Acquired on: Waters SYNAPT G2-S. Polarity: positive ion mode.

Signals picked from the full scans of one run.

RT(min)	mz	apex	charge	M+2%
10.61	398.168	2.6e2	-	-
10.61	214.912	2.4e2	-	-
10.61	504.817	6.1e2	-	-
10.61	316.321	4.2e2	-	-
10.61	343.074	4.0e2	-	-
10.61	843.426	3.2e2	-	-
10.61	181.115	2.8e2	-	-
10.61	129.047	2.6e2	-	-
10.61	158.089	2.3e2	-	-
10.62	783.284	2.8e2	-	-
10.62	549.350	4.5e2	-	-
10.62	623.910	3.4e2	-	-
10.62	476.171	3.3e2	-	-
10.62	467.210	2.5e2	-	-
10.63	236.166	3.3e2	-	-
10.63	379.222	2.9e2	-	-
10.63	175.142	2.6e2	-	-
10.63	321.316	2.4e2	-	-
10.64	189.158	4.8e2	-	-
10.64	438.779	3.0e2	-	-
10.64	284.233	2.8e2	-	-
10.64	207.168	2.4e2	-	-
10.64	102.946	2.3e2	-	-
10.65	469.305	5.4e2	2	-
10.65	447.289	4.5e2	-	-
10.65	307.247	3.7e2	-	-
10.65	524.184	3.2e2	-	-
10.65	460.787	3.1e2	-	-
10.65	278.207	2.4e2	-	-
10.65	482.801	4.1e2	2	-
10.65	876.565	4.0e2	-	-
10.65	295.191	3.6e2	-	-
10.65	265.174	3.6e2	-	-
10.65	327.249	2.4e2	-	-
10.65	469.299	4.1e2	-	-
10.65	171.142	4.0e2	-	-
10.65	441.304	3.3e2	-	-
10.65	393.303	3.0e2	-	-
10.65	163.105	2.6e2	-	-
10.65	283.259	2.3e2	-	-
10.65	279.230	2.3e2	-	-
10.66	228.264	5.9e2	-	-
10.66	345.203	4.0e2	-	-
10.66	137.957	3.4e2	-	-
10.66	372.029	3.0e2	-	-
10.66	105.062	4.3e2	-	-
10.66	213.179	2.4e2	-	-
10.67	788.503	4.9e2	1	-
10.67	122.956	4.9e2	-	-
10.67	255.230	3.6e2	-	-
10.67	744.474	3.6e2	-	-
10.67	251.196	2.6e2	-	-
10.67	315.117	2.4e2	-	-
10.71	267.154	3.5e2	-	-
10.71	233.068	3.0e2	-	-
10.71	279.191	2.9e2	-	-
10.72	371.329	5.2e2	-	-
10.72	410.287	3.8e2	-	-
10.72	99.504	2.6e2	-	-
10.73	295.193	2.9e2	-	-
10.74	700.444	3.4e2	-	-
10.74	218.152	2.3e2	-	-
10.74	332.316	3.5e2	-	-
10.74	295.188	2.7e2	-	-
10.74	219.051	2.3e2	-	-
10.74	242.281	4.4e2	-	-
10.74	303.118	4.3e2	-	-
10.74	295.088	3.7e2	-	-
10.74	253.176	2.3e2	-	-
10.75	274.067	4.1e2	-	-
10.75	199.175	2.7e2	-	-
10.75	91.046	2.4e2	-	-
10.75	264.078	4.7e2	-	-
10.75	242.279	4.6e2	-	-
10.75	785.308	2.3e2	-	-
10.76	117.951	2.7e2	-	-
10.76	293.168	2.5e2	-	-
10.76	429.246	2.5e2	-	-
10.77	293.207	3.9e2	-	-
10.77	233.070	3.9e2	-	-
10.77	345.203	2.7e2	-	-
10.77	293.108	4.0e2	-	-
10.77	182.184	4.0e2	-	-
10.77	210.189	3.8e2	-	-
10.77	191.138	3.8e2	-	-
10.77	635.189	2.7e2	-	-
10.77	505.194	2.4e2	-	-
10.78	173.074	4.3e2	-	-
10.78	109.093	3.5e2	-	-
10.78	436.349	2.3e2	-	-
10.78	192.154	4.0e2	-	-
10.78	411.146	3.1e2	-	-
10.78	257.095	3.0e2	-	-
10.78	311.152	2.5e2	-	-
10.79	357.175	5.0e2	-	-
10.79	371.187	3.4e2	-	-
10.79	153.120	2.9e2	-	-
10.79	236.164	3.1e2	-	-
10.79	476.175	3.0e2	-	-
10.79	219.050	2.6e2	-	-
10.79	301.098	2.5e2	-	-
10.79	543.302	2.3e2	-	-
10.80	133.056	4.1e2	-	-
10.80	133.094	3.3e2	-	-
10.80	183.107	3.2e2	-	-
10.80	213.884	3.2e2	-	-
10.80	179.057	2.6e2	-	-
10.80	197.147	2.6e2	-	-
10.80	302.076	2.5e2	-	-
10.80	125.088	2.4e2	-	-
10.80	311.162	2.3e2	-	-
10.80	165.984	2.5e2	-	-
10.80	115.956	5.3e2	-	-
10.80	413.267	5.0e2	-	-
10.80	110.063	2.9e2	-	-
10.80	197.124	2.6e2	-	-
10.81	250.174	3.6e2	-	-
10.81	247.075	3.2e2	-	-
10.81	141.951	2.5e2	-	-
10.81	344.316	4.4e2	-	-
10.81	111.084	4.1e2	-	-
10.81	207.167	3.4e2	-	-
10.81	156.035	2.6e2	-	-
10.81	275.160	2.4e2	-	-
10.81	214.247	3.8e2	-	-
10.82	311.183	4.6e2	-	-
10.82	415.128	4.1e2	-	-
10.82	291.192	3.4e2	-	-
10.82	197.078	2.4e2	-	-
10.83	399.150	5.4e2	1	-
10.83	215.884	2.5e2	-	-
10.83	329.208	2.5e2	-	-
10.83	393.299	2.5e2	-	-
10.83	254.080	5.5e2	-	-
10.83	257.095	4.1e2	-	-
10.83	126.952	3.5e2	-	-
10.83	102.947	2.7e2	-	-
10.83	358.173	2.4e2	-	-
10.83	378.092	5.4e2	-	-
10.83	256.082	4.6e2	-	-
10.83	381.183	2.6e2	-	-
10.83	373.188	2.4e2	-	-
10.84	105.025	3.3e2	-	-
10.84	173.147	2.7e2	-	-
10.84	265.174	2.6e2	-	-
10.84	95.077	2.5e2	-	-
10.84	233.068	3.6e2	-	-
10.84	282.275	2.9e2	-	-
10.84	343.331	2.5e2	-	-
10.84	277.174	2.4e2	-	-
10.84	534.817	2.4e2	-	-
10.85	219.169	5.8e2	-	-
10.85	215.885	2.8e2	-	-
10.85	158.089	2.7e2	-	-
10.85	258.077	2.7e2	-	-
10.85	156.883	2.5e2	-	-
10.85	365.205	2.3e2	-	-
10.85	504.291	2.6e2	-	-
10.85	218.150	2.4e2	-	-
10.85	265.178	2.3e2	-	-
10.86	278.091	3.9e2	-	-
10.86	145.094	2.8e2	-	-
10.87	151.089	3.9e2	-	-
10.87	177.121	3.7e2	-	-
10.87	350.253	3.3e2	-	-
10.87	355.208	3.6e2	-	-
10.87	540.457	2.7e2	-	-
10.88	198.180	5.6e2	-	-
10.88	281.098	4.1e2	-	-
10.88	263.218	4.0e2	-	-
10.88	209.146	3.2e2	-	-
10.88	233.069	2.9e2	-	-
10.88	371.188	3.5e2	-	-
10.89	258.274	2.9e2	-	-
10.89	199.174	2.3e2	-	-
10.90	241.879	4.3e2	-	-
10.90	133.078	3.3e2	-	-
10.90	329.229	5.8e2	-	-
10.90	138.965	2.5e2	-	-
10.90	321.314	2.4e2	-	-
10.90	302.179	2.3e2	-	-
10.90	119.077	3.9e2	-	-
10.90	365.208	3.9e2	-	-
10.90	230.116	3.6e2	-	-
10.90	95.078	3.3e2	-	-
10.90	159.110	3.0e2	-	-
10.90	373.184	2.6e2	-	-
10.90	665.274	2.5e2	-	-
10.90	255.154	2.3e2	-	-
10.91	235.163	6.0e2	-	-
10.91	245.148	3.4e2	-	-
10.91	121.094	3.2e2	-	-
10.91	327.196	2.7e2	-	-
10.91	99.961	2.4e2	-	-
10.91	310.233	5.5e2	-	-
10.91	413.140	5.2e2	-	-
10.91	163.032	4.3e2	-	-
10.91	287.095	3.7e2	-	-
10.91	177.157	3.2e2	-	-
10.91	107.077	2.6e2	-	-
